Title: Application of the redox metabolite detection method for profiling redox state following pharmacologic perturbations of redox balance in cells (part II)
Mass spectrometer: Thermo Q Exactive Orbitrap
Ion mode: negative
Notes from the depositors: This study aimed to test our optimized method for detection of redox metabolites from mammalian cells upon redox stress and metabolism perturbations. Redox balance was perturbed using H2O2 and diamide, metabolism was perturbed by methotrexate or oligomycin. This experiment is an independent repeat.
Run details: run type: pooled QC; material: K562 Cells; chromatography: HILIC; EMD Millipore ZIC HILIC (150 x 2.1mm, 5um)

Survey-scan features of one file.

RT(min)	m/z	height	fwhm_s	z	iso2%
18.88	371.067	4.2e4	6	-	-
18.88	458.826	4.1e4	9	-	-
18.88	375.870	3.5e4	6	-	-
18.88	91.040	3.5e4	215	-	-
18.88	442.853	3.3e4	9	-	-
18.88	564.792	3.1e4	12	-	-
18.88	416.842	3.0e4	16	-	-
18.88	410.867	2.8e4	10	-	-
18.88	403.875	2.8e4	7	-	-
18.88	151.077	2.7e4	9	-	-
18.88	337.888	2.7e4	7	-	-
18.88	346.914	2.3e4	11	-	-
18.88	332.901	2.3e4	10	-	-
18.88	516.831	2.2e4	11	-	-
18.92	75.009	1.4e5	151	-	-
18.92	386.881	8.3e4	14	-	-
18.92	462.849	8.2e4	14	1	-
18.92	495.835	8.0e4	11	-	-
18.92	601.800	6.9e4	13	1	-
18.92	438.865	6.9e4	10	-	-
18.92	412.886	5.7e4	10	-	-
18.92	470.838	5.1e4	10	-	-
18.92	396.862	5.1e4	8	-	-
18.92	333.899	5.0e4	9	-	-
18.92	558.818	4.2e4	8	-	-
18.92	170.028	3.8e4	109	-	-
18.92	760.751	3.8e4	9	-	-
18.92	588.794	3.1e4	6	-	-
18.92	143.035	3.0e4	79	-	-
18.92	337.390	2.9e4	9	-	-
18.92	116.080	2.7e4	153	-	-
18.92	357.386	2.6e4	13	-	-
18.92	518.851	2.6e4	8	-	-
18.92	74.025	2.5e4	11	-	-
18.92	693.765	2.4e4	20	-	-
18.92	452.853	2.3e4	11	-	-
18.94	548.816	6.6e4	11	-	-
18.94	503.824	3.8e4	19	-	-
18.95	389.871	9.1e4	12	-	-
18.95	439.863	6.7e4	8	-	-
18.95	113.024	5.2e4	109	-	-
18.95	394.966	4.8e4	3	-	-
18.95	376.865	4.6e4	20	-	-
18.95	664.783	4.5e4	9	-	-
18.95	629.787	4.2e4	21	1	-
18.95	608.791	4.2e4	11	-	-
18.95	670.758	3.7e4	13	-	-
18.95	788.736	3.6e4	9	-	-
18.95	972.682	3.3e4	9	-	-
18.95	282.252	2.6e4	7	-	-
18.99	621.798	6.9e4	17	-	-
18.99	419.867	6.5e4	12	-	-
18.99	523.820	5.9e4	15	-	-
18.99	371.066	4.2e4	13	-	-
18.99	96.977	4.1e4	50	-	-
18.99	140.035	3.8e4	9	-	-
18.99	780.745	3.0e4	9	-	-
18.99	538.820	3.0e4	13	-	-
18.99	496.835	2.8e4	4	-	-
18.99	578.814	2.7e4	11	-	-
18.99	298.047	2.5e4	7	-	-
18.99	245.039	2.4e4	7	-	-
18.99	549.816	2.4e4	7	-	-
19.01	648.120	2.5e4	13	-	-
19.03	950.692	1.7e5	20	-	-
19.03	767.418	1.2e5	17	-	-
19.03	683.443	1.0e5	23	-	-
19.03	864.723	9.2e4	26	-	-
19.03	652.791	8.8e4	28	-	-
19.03	666.282	8.7e4	18	-	-
19.03	894.703	4.6e4	9	-	-
19.03	614.804	4.3e4	12	-	-
19.03	277.925	2.9e4	4	-	-
19.03	376.882	2.6e4	17	-	-
19.03	313.918	2.6e4	13	-	-
19.03	91.638	2.4e4	11	-	-
19.05	683.777	3.4e4	22	-	-
19.06	453.850	1.1e5	26	-	-
19.06	739.261	8.3e4	20	-	-
19.06	124.972	7.6e4	17	-	-
19.06	246.942	7.3e4	12	-	-
19.06	336.900	6.9e4	23	-	-
19.06	686.781	5.8e4	21	-	-
19.06	449.844	4.1e4	4	-	-
19.06	226.018	3.6e4	7	-	-
19.06	204.971	3.5e4	9	-	-
19.06	207.139	3.1e4	9	-	-
19.06	224.083	2.8e4	7	-	-
19.06	310.878	2.5e4	7	-	-
19.06	631.798	2.3e4	13	-	-
19.06	280.207	2.3e4	13	-	-
19.06	431.031	2.2e4	9	-	-
19.06	602.801	2.2e4	4	-	-
19.10	96.988	2.4e5	20	-	-
19.10	873.382	1.1e5	17	-	-
19.10	272.922	1.1e5	18	-	-
19.10	613.802	1.0e5	23	-	-
19.10	526.828	9.7e4	23	-	-
19.10	314.900	9.6e4	16	-	-
19.10	931.696	7.9e4	26	-	-
19.10	576.803	7.1e4	7	-	-
19.10	772.249	5.7e4	22	-	-
19.10	118.041	4.3e4	72	-	-
19.10	234.158	4.1e4	7	-	-
19.10	841.721	4.0e4	11	-	-
19.10	676.112	3.8e4	9	-	-
19.10	250.920	3.6e4	7	-	-
19.10	270.942	3.2e4	11	-	-
19.10	681.439	3.1e4	13	-	-
19.10	122.033	3.1e4	15	-	-
19.10	332.901	2.9e4	7	-	-
19.10	416.899	2.8e4	9	-	-
19.10	651.794	2.2e4	7	-	-
19.12	697.108	2.4e4	22	-	-
19.14	129.092	2.0e5	326	-	-
19.14	401.370	1.3e5	24	-	-
19.14	895.373	1.2e5	20	-	-
19.14	970.688	1.1e5	24	-	-
19.14	789.408	1.1e5	20	-	-
19.14	686.281	1.0e5	18	-	-
19.14	838.062	9.8e4	22	-	-
19.14	860.052	9.3e4	22	-	-
19.14	754.087	8.0e4	20	-	-
19.14	825.231	7.8e4	15	2	-
19.14	758.759	7.3e4	22	-	-
19.14	223.028	5.9e4	4	-	-
19.14	674.781	5.0e4	37	-	-
19.14	188.930	5.0e4	11	-	-
19.14	611.802	4.1e4	7	-	-
19.14	569.815	3.1e4	17	-	-
19.14	228.920	3.0e4	9	-	-
19.14	655.788	2.2e4	11	-	-
19.17	80.012	2.1e5	26	-	-
19.17	983.677	1.5e5	20	-	-
19.17	145.984	1.3e5	22	-	-
19.17	123.971	8.8e4	22	-	-
19.17	732.094	8.7e4	22	-	-
19.17	111.009	8.7e4	326	-	-
19.17	696.774	8.2e4	23	-	-
19.17	633.297	7.2e4	14	-	-
19.17	549.317	3.8e4	7	2	-
19.17	357.387	2.7e4	7	-	-
19.17	224.083	2.7e4	7	-	-
19.17	253.217	2.5e4	7	-	-
19.17	697.442	2.2e4	13	-	-
19.17	298.047	2.1e4	9	-	-
19.19	250.153	2.2e4	11	-	-
19.21	128.997	2.1e5	328	-	-
19.21	908.708	1.9e5	20	-	-
19.21	368.384	1.7e5	11	-	-
19.21	613.301	1.1e5	18	-	-
19.21	898.210	5.4e4	13	-	-
19.21	682.772	4.6e4	35	-	-
19.21	661.451	4.5e4	7	-	-
19.21	127.076	3.7e4	11	-	-
19.21	555.809	3.6e4	21	-	-
19.21	295.405	3.5e4	20	-	-
19.21	689.442	3.4e4	18	-	-
19.21	480.853	3.0e4	14	-	-
19.21	384.877	2.4e4	9	-	-
19.21	103.412	2.3e4	11	-	-
19.23	578.814	2.5e4	20	-	-
19.24	348.388	1.1e5	27	-	-
19.24	580.313	7.0e4	8	2	-
19.24	560.317	6.5e4	11	2	-
19.24	484.851	5.8e4	33	-	-
19.24	556.807	5.5e4	21	-	-
19.24	931.196	5.2e4	11	-	-
19.24	644.787	4.7e4	7	-	-
19.24	664.783	4.6e4	7	-	-
19.24	482.829	3.9e4	13	-	-
19.24	800.729	3.6e4	9	-	-
19.24	200.174	3.1e4	9	-	-
19.24	684.111	3.0e4	22	-	-
19.24	622.299	2.3e4	7	2	-
19.24	280.207	2.3e4	11	-	-
19.24	93.018	2.2e4	9	-	-
19.28	495.835	6.7e4	16	1	-
19.28	134.986	6.3e4	131	-	-
19.28	813.733	4.6e4	9	-	-
19.28	127.004	3.6e4	39	-	-
19.28	676.112	3.4e4	7	-	-
19.28	886.712	2.9e4	11	-	-
19.28	116.080	2.2e4	11	-	-
19.30	694.764	3.2e4	37	-	-
19.32	568.815	6.9e4	12	-	-
19.32	376.865	5.8e4	15	-	-
19.32	609.791	5.1e4	20	-	-
19.32	684.782	4.6e4	22	-	-
19.32	588.794	4.4e4	8	-	-
19.32	598.810	3.1e4	9	-	-
19.32	116.035	2.6e4	17	-	-
19.32	112.040	2.3e4	9	-	-
19.32	545.827	2.3e4	11	-	-
19.34	386.881	6.5e4	22	-	-
19.35	344.877	1.1e5	15	-	-
19.35	515.831	8.1e4	14	1	-
19.35	505.835	6.6e4	9	-	-
19.35	707.767	5.5e4	15	-	-
19.35	641.778	4.4e4	8	-	-
19.35	661.775	4.0e4	21	-	-
19.35	760.751	3.8e4	9	-	-
19.35	538.820	3.5e4	13	-	-
19.35	449.844	3.5e4	18	-	-
19.35	194.082	2.8e4	24	-	-
19.35	496.336	2.5e4	11	2	-
19.35	655.285	2.4e4	7	-	-
19.35	597.794	2.2e4	9	-	-
19.35	591.803	2.1e4	9	-	-
19.37	356.885	1.3e5	21	-	-
19.37	662.772	4.6e4	14	-	-
19.39	336.889	1.1e5	13	-	-
19.39	409.867	1.1e5	15	-	-
19.39	450.842	7.4e4	15	-	-
19.39	439.863	7.0e4	6	-	-
19.39	333.899	6.8e4	4	-	-
19.39	438.866	6.7e4	14	-	-
19.39	548.816	6.4e4	15	-	-
19.39	396.862	4.7e4	13	-	-
19.39	503.824	4.4e4	12	-	-
19.39	670.758	3.9e4	15	-	-
19.39	187.098	3.1e4	48	-	-
19.39	442.853	2.8e4	13	-	-
19.39	640.782	2.8e4	13	-	-
19.39	366.885	2.7e4	14	-	-
19.39	376.882	2.6e4	20	-	-
19.39	384.876	2.3e4	12	-	-
19.39	693.765	2.3e4	16	-	-
19.39	584.823	2.3e4	20	-	-
19.39	337.390	2.2e4	12	-	-
19.39	516.332	2.2e4	16	-	-
19.41	389.871	8.3e4	15	-	-
19.41	419.867	5.3e4	17	-	-
19.43	291.895	1.2e5	13	-	-
19.43	364.874	9.5e4	15	-	-
19.43	397.860	9.3e4	20	-	-
19.43	417.856	8.1e4	17	-	-
19.43	311.891	7.3e4	15	-	-
19.43	478.858	7.0e4	22	-	-
19.43	286.923	5.1e4	17	-	-
19.43	412.886	5.1e4	13	-	-
19.43	304.901	4.9e4	13	-	-
19.43	470.838	3.9e4	16	-	-
19.43	357.386	3.4e4	15	-	-
19.43	283.906	3.3e4	11	-	-
19.43	590.803	2.5e4	14	-	-
19.43	840.705	2.5e4	11	-	-
19.45	323.883	2.6e4	16	-	-
19.46	303.903	1.3e5	12	2	-
19.46	418.867	1.2e5	13	-	-
19.46	352.895	9.8e4	17	1	15
19.46	262.908	8.6e4	16	-	-
19.46	524.831	7.6e4	10	1	-
19.46	523.820	6.7e4	12	-	-
19.46	224.916	6.5e4	17	-	-
19.46	370.873	5.7e4	20	-	-
19.46	500.815	5.0e4	14	-	-
19.46	250.920	4.9e4	12	-	-
19.46	264.908	4.3e4	22	-	-
19.46	436.845	4.0e4	21	-	-
19.46	239.929	3.4e4	5	-	-
19.46	158.944	3.3e4	18	-	-
19.46	606.779	3.3e4	16	-	-
19.46	206.937	2.9e4	13	-	-
19.46	332.901	2.9e4	21	-	-
19.46	258.909	2.6e4	14	-	-
19.46	410.368	2.4e4	15	-	-
19.46	121.041	2.2e4	18	-	-
19.46	312.011	2.2e4	15	-	-
19.48	306.922	8.8e4	20	-	-
19.48	372.894	8.6e4	20	-	-
19.48	312.902	7.5e4	15	-	-
19.48	346.915	2.2e4	12	-	-
19.50	266.929	1.1e5	22	-	-
19.50	328.879	9.5e4	20	-	-
19.50	434.843	9.0e4	15	-	-
19.50	394.851	8.6e4	17	-	-
19.50	458.859	4.5e4	15	-	-
19.50	240.950	3.3e4	10	-	-
19.50	378.874	3.1e4	18	-	-
19.50	330.881	2.6e4	13	-	-
19.50	333.880	2.4e4	8	-	-
19.50	484.837	2.4e4	9	-	-
19.50	234.945	2.2e4	15	-	-
19.50	143.035	2.2e4	17	-	-
19.52	355.873	4.6e4	10	-	-
19.52	372.861	2.8e4	13	-	-
19.54	408.856	5.2e4	11	-	-
19.54	458.827	4.4e4	17	-	-
19.54	352.864	4.2e4	10	-	-
19.54	564.792	4.2e4	21	-	-
19.54	116.929	3.0e4	20	-	-
19.54	628.773	2.9e4	13	-	-
19.54	540.806	2.7e4	15	-	-
19.54	288.887	2.5e4	16	-	-
19.54	137.024	2.4e4	35	-	-
19.54	405.846	2.3e4	11	-	-
19.54	198.990	2.3e4	26	-	-
19.54	353.876	2.3e4	12	-	-
19.54	300.917	2.3e4	14	-	-
19.57	522.806	4.5e4	12	-	-
19.57	562.800	4.1e4	11	-	-
19.57	118.005	3.1e4	57	-	-
19.57	154.960	2.9e4	18	-	-
19.57	83.014	2.2e4	15	-	-
19.59	456.835	8.5e4	11	-	-
19.59	375.869	3.0e4	11	-	-
19.59	368.869	2.9e4	11	-	-
19.61	350.871	2.2e5	10	-	-
19.61	416.843	1.6e5	11	-	-
19.61	388.868	3.3e4	12	-	-
19.61	386.847	2.4e4	7	-	-
19.63	322.896	4.2e4	7	-	-
19.65	432.816	1.2e5	10	-	-
19.65	262.903	6.8e4	9	-	-
19.65	472.809	6.3e4	8	-	-
19.65	410.824	5.8e4	10	-	-
19.65	178.934	5.6e4	15	-	-
19.65	238.889	5.0e4	13	-	-
19.65	450.816	5.0e4	9	-	-
19.65	538.780	4.9e4	7	-	-
19.65	172.970	4.0e4	24	-	-
19.65	516.786	4.0e4	8	-	-
19.65	240.890	3.8e4	12	-	-
19.65	246.904	3.3e4	15	-	-
19.65	280.882	3.1e4	10	-	-
19.65	304.861	3.0e4	9	-	-
19.65	466.790	2.8e4	12	-	-
19.65	578.775	2.8e4	9	-	-
19.65	368.842	2.5e4	9	-	-
19.65	224.083	2.5e4	17	-	-
19.65	510.806	2.4e4	6	-	-
19.65	441.816	2.4e4	7	-	-
19.65	594.748	2.3e4	4	-	-
19.65	380.847	2.2e4	7	-	-
19.65	363.860	2.2e4	8	-	-
19.66	366.845	1.6e5	10	-	-
19.66	282.903	4.5e4	12	-	-
19.66	344.852	4.2e4	14	-	-
19.66	554.755	4.1e4	8	-	-
19.68	448.790	1.1e5	10	-	-
19.68	262.878	6.4e4	14	-	-
19.68	488.783	5.7e4	9	-	-
19.68	426.798	4.5e4	11	-	-
19.68	206.912	4.4e4	13	-	-
19.68	222.924	2.8e4	9	-	-
19.68	676.696	2.8e4	9	-	-
19.68	174.918	2.3e4	9	-	-
19.68	532.761	2.3e4	8	-	-
19.68	173.082	2.2e4	22	-	-
19.68	610.723	2.2e4	7	-	-
19.72	382.819	2.0e5	11	-	-
19.72	504.756	7.3e4	9	-	-
19.72	586.703	5.5e4	12	-	-
19.72	328.850	4.8e4	10	-	-
19.72	570.729	4.7e4	10	-	-
19.72	222.911	3.9e4	15	-	-
19.72	364.849	3.4e4	7	-	-
19.72	384.817	3.1e4	11	-	-
19.72	338.870	3.1e4	7	-	-
19.72	404.842	2.9e4	11	-	-
19.72	146.025	2.7e4	39	-	-
19.72	450.789	2.6e4	7	-	-
19.72	176.028	2.2e4	35	-	-
19.72	506.753	2.2e4	9	-	-
19.72	548.735	2.2e4	6	-	-
19.74	420.816	2.4e4	16	-	-
19.75	464.764	1.3e5	13	-	-
19.75	156.952	7.0e4	44	-	-
19.75	200.942	6.5e4	39	-	-
19.75	207.139	5.7e4	63	-	-
19.75	132.868	3.1e4	37	-	-
19.75	248.973	3.0e4	15	-	-
19.75	502.761	2.5e4	10	-	-
19.75	140.035	2.4e4	39	-	-
19.75	198.005	2.2e4	22	-	-
19.75	93.001	2.1e4	39	-	-
19.77	466.762	3.4e4	17	-	-
19.77	642.672	2.2e4	11	-	-
19.79	398.793	2.3e5	28	1	26
19.79	480.738	1.6e5	26	-	-
19.79	520.730	7.1e4	14	-	-
19.79	344.824	6.4e4	34	-	-
19.79	602.677	5.8e4	25	-	-
19.79	522.727	3.6e4	9	-	-
19.79	482.763	3.1e4	12	-	-
19.79	724.618	3.0e4	9	-	-
19.79	222.158	2.9e4	4	-	-
19.79	140.940	2.6e4	48	-	-
19.79	183.103	2.4e4	31	-	-
19.81	536.704	7.7e4	24	-	-
19.83	740.591	3.4e4	13	-	-
19.83	153.031	2.6e4	28	-	-
19.83	660.641	2.5e4	15	-	-
19.86	222.885	1.3e5	33	-	-
19.86	278.852	1.2e5	28	-	-
19.86	172.917	9.7e4	44	-	-
19.86	482.736	7.3e4	25	-	-
19.86	514.684	6.5e4	13	-	-
19.86	224.166	5.8e4	34	-	-
